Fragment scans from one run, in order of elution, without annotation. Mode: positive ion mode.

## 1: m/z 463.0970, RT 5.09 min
104.066 / 40
112.113 / 45
149.030 / 54
149.138 / 41
227.056 / 74
227.176 / 45
251.108 / 37
263.055 / 40
273.155 / 73
293.159 / 37
306.098 / 54
331.045 / 37
336.229 / 49
337.205 / 48
365.120 / 48
365.287 / 62
375.067 / 100
446.139 / 52

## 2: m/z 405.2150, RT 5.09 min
100.114 / 14
112.108 / 14
123.048 / 11
157.053 / 15
207.070 / 17
233.033 / 13
249.110 / 12
257.105 / 12
261.162 / 13
324.014 / 15
334.170 / 26
347.124 / 13
347.152 / 25
347.179 / 12
361.163 / 22
364.186 / 23
365.193 / 100
388.189 / 17

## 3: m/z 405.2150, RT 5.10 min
114.097 / 17
122.060 / 17
157.061 / 28
164.113 / 22
173.103 / 17
213.078 / 31
251.171 / 18
257.098 / 18
265.109 / 21
287.122 / 18
290.191 / 27
323.107 / 24
347.150 / 23
365.156 / 20
365.181 / 20
365.202 / 100
387.176 / 36
387.198 / 37

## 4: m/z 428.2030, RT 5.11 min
84.079 / 49
114.091 / 64
123.057 / 72
125.003 / 54
149.023 / 91
158.130 / 65
175.062 / 91
188.007 / 55
198.060 / 84
198.157 / 72
242.058 / 57
251.121 / 49
253.166 / 55
272.147 / 100
307.191 / 51
310.160 / 91
367.162 / 64
374.319 / 71

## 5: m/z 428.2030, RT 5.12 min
111.013 / 67
126.097 / 59
149.024 / 55
259.139 / 100
266.210 / 56
296.273 / 64
374.077 / 65
387.173 / 84

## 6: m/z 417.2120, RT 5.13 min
73.066 / 25
89.059 / 63
89.066 / 49
133.080 / 21
133.088 / 22
143.044 / 30
144.069 / 22
144.078 / 30
149.020 / 27
149.033 / 50
177.108 / 20
207.068 / 80
208.069 / 27
229.049 / 53
229.059 / 20
318.199 / 22
326.293 / 20
417.215 / 100

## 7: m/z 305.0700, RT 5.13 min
94.073 / 16
105.036 / 16
122.062 / 14
145.061 / 16
149.022 / 12
189.004 / 100
189.037 / 12
202.119 / 19
204.980 / 29
206.116 / 26
221.108 / 12
223.141 / 12
230.123 / 19
247.041 / 14
264.177 / 14
277.099 / 14
288.193 / 25
288.207 / 67

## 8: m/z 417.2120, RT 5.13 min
89.061 / 100
101.062 / 20
122.067 / 20
133.086 / 78
133.094 / 43
144.077 / 25
149.023 / 34
177.109 / 19
177.117 / 24
189.102 / 45
207.067 / 64
208.068 / 48
212.186 / 29
229.048 / 35
281.088 / 26
317.203 / 21
318.207 / 28
410.213 / 20

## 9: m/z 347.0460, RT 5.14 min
92.089 / 8
121.025 / 8
149.022 / 100
159.067 / 5
171.007 / 32
176.136 / 5
185.059 / 8
207.065 / 61
218.164 / 5
221.173 / 5
229.050 / 41
265.155 / 5
266.182 / 4
307.145 / 10
307.157 / 16
307.172 / 6
329.220 / 7
330.251 / 6

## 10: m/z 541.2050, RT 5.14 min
114.094 / 3
282.262 / 2
284.222 / 3
300.269 / 3
392.292 / 3
393.209 / 100
393.281 / 5
394.214 / 12
410.304 / 2
523.384 / 3
523.410 / 2
525.375 / 3

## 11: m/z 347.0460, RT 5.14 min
91.063 / 5
112.076 / 5
121.031 / 8
149.025 / 100
150.032 / 5
171.001 / 7
171.012 / 31
207.070 / 35
208.068 / 4
229.046 / 28
229.061 / 7
232.176 / 5
246.006 / 6
248.164 / 4
285.151 / 5
289.151 / 5
307.157 / 40
330.176 / 4

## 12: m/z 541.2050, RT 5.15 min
114.090 / 3
114.096 / 3
210.152 / 7
227.175 / 6
266.215 / 3
297.221 / 4
300.259 / 4
341.240 / 4
392.280 / 4
392.301 / 8
393.209 / 100
393.235 / 4
393.279 / 4
394.203 / 10
394.224 / 8
400.144 / 3
443.067 / 4
523.384 / 6

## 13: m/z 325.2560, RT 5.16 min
95.092 / 1
131.091 / 1
133.105 / 2
173.135 / 1
180.180 / 1
190.161 / 1
208.171 / 100
209.173 / 9
225.196 / 3
226.182 / 31
227.184 / 4
243.208 / 10
244.208 / 1
308.265 / 1

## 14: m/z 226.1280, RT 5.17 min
98.964 / 1
99.975 / 1
157.106 / 2
158.105 / 2
170.096 / 3
170.104 / 2
182.077 / 2
183.104 / 2
196.113 / 31
197.117 / 4
198.126 / 2
210.128 / 69
211.136 / 100
212.137 / 7
212.145 / 4
224.154 / 2

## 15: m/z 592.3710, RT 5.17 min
89.059 / 44
99.080 / 14
113.098 / 9
133.086 / 100
134.090 / 10
143.108 / 35
152.105 / 11
177.112 / 56
178.122 / 17
221.138 / 13
231.160 / 24
283.176 / 21
329.190 / 9
343.115 / 9
381.251 / 15
575.362 / 16
576.281 / 10
592.373 / 15

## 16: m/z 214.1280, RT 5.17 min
80.000 / 3
93.989 / 2
143.078 / 2
149.029 / 2
153.073 / 1
157.092 / 4
170.099 / 5
171.101 / 4
171.112 / 5
172.106 / 1
172.115 / 2
184.107 / 4
184.114 / 8
185.120 / 100
186.117 / 4
186.128 / 5
198.126 / 3
199.138 / 3

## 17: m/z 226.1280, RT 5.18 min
79.053 / 2
134.092 / 1
144.080 / 2
157.084 / 1
169.098 / 1
170.099 / 3
172.118 / 1
181.091 / 2
182.093 / 2
195.109 / 1
195.243 / 1
196.114 / 37
197.119 / 2
209.122 / 2
210.130 / 89
211.136 / 100
212.137 / 8
212.148 / 5

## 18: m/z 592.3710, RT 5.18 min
81.075 / 7
89.058 / 18
89.063 / 23
99.084 / 8
133.087 / 100
177.113 / 41
177.123 / 18
195.127 / 11
221.141 / 13
231.155 / 11
231.171 / 7
353.205 / 7
425.273 / 7
494.337 / 7
575.358 / 7
575.378 / 11
576.353 / 9
592.364 / 10

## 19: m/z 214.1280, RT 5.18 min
90.911 / 2
93.988 / 2
121.036 / 1
170.097 / 4
171.101 / 6
172.114 / 3
184.113 / 8
185.121 / 100
186.125 / 10
198.130 / 10
199.135 / 5

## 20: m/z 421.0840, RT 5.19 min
149.025 / 11
189.054 / 5
204.983 / 1
207.066 / 44
208.063 / 1
208.075 / 3
208.082 / 1
250.192 / 1
265.107 / 100
266.100 / 3
266.112 / 6
287.092 / 1
305.099 / 5
305.111 / 3
332.128 / 1
375.111 / 2

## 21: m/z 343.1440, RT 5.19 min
73.036 / 10
113.023 / 9
114.099 / 9
128.078 / 13
149.023 / 16
158.122 / 10
160.087 / 9
176.960 / 9
186.111 / 8
204.984 / 100
213.113 / 8
213.137 / 15
220.961 / 7
230.219 / 17
233.072 / 9
298.022 / 13
326.109 / 8
326.283 / 11

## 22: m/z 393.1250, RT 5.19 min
157.093 / 14
158.097 / 11
183.105 / 9
187.095 / 100
188.095 / 10
215.052 / 76
219.071 / 12
236.994 / 14
237.007 / 11
266.120 / 9
273.088 / 16
273.096 / 40
289.108 / 15
312.089 / 8
321.130 / 11
335.108 / 56
335.124 / 38
376.208 / 24

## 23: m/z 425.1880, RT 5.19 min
87.054 / 41
143.063 / 27
149.024 / 48
149.032 / 100
150.027 / 21
170.126 / 27
185.123 / 22
191.090 / 24
241.056 / 23
254.217 / 57
294.131 / 23
305.174 / 43
385.216 / 48
390.221 / 50
407.247 / 32
408.185 / 27
409.205 / 28
421.226 / 38

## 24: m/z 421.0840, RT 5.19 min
121.041 / 1
149.024 / 9
189.058 / 6
207.064 / 29
207.073 / 12
208.069 / 3
230.045 / 1
265.108 / 100
266.112 / 7
266.123 / 2
305.101 / 5
306.110 / 1
375.102 / 3
375.120 / 3

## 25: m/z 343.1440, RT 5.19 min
106.073 / 26
112.118 / 20
129.064 / 23
137.059 / 24
149.023 / 38
149.059 / 34
167.074 / 21
194.097 / 21
201.029 / 20
204.967 / 21
204.981 / 100
207.066 / 22
220.952 / 43
220.961 / 62
261.074 / 33
273.160 / 34
326.230 / 45
341.086 / 32

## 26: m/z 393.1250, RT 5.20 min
112.114 / 42
149.021 / 19
166.089 / 21
169.083 / 18
179.037 / 20
187.096 / 100
215.048 / 62
245.140 / 42
248.099 / 18
266.191 / 16
273.095 / 62
273.107 / 38
277.072 / 20
289.103 / 35
310.189 / 16
311.214 / 31
335.111 / 98
336.122 / 18

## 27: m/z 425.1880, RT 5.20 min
70.063 / 19
159.984 / 17
189.063 / 30
204.982 / 56
207.034 / 16
209.077 / 14
242.163 / 14
254.211 / 28
267.095 / 12
294.094 / 13
309.166 / 14
311.078 / 13
326.049 / 13
398.049 / 24
400.949 / 13
407.188 / 13
407.261 / 15
425.182 / 100

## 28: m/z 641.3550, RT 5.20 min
203.145 / 73
227.104 / 85
337.140 / 85
444.247 / 83
505.782 / 69
533.323 / 83
541.789 / 71
624.327 / 100
624.475 / 71

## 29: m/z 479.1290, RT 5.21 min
112.122 / 10
149.024 / 28
207.068 / 42
208.075 / 11
247.055 / 11
247.065 / 10
265.099 / 31
265.109 / 100
265.124 / 16
277.267 / 31
278.259 / 11
287.093 / 16
305.107 / 21
319.195 / 9
375.104 / 13
403.115 / 14
421.115 / 9
461.344 / 14

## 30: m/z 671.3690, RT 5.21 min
313.090 / 2
359.185 / 2
368.041 / 2
373.078 / 2
380.200 / 2
403.118 / 2
405.173 / 2
433.132 / 3
446.163 / 3
465.216 / 2
477.281 / 2
501.165 / 2
512.719 / 2
517.259 / 2
543.152 / 3
655.201 / 2
663.822 / 4
671.376 / 100

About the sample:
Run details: run type: blank
Study: CoverCrop RootExudates LCMS/MS DDA
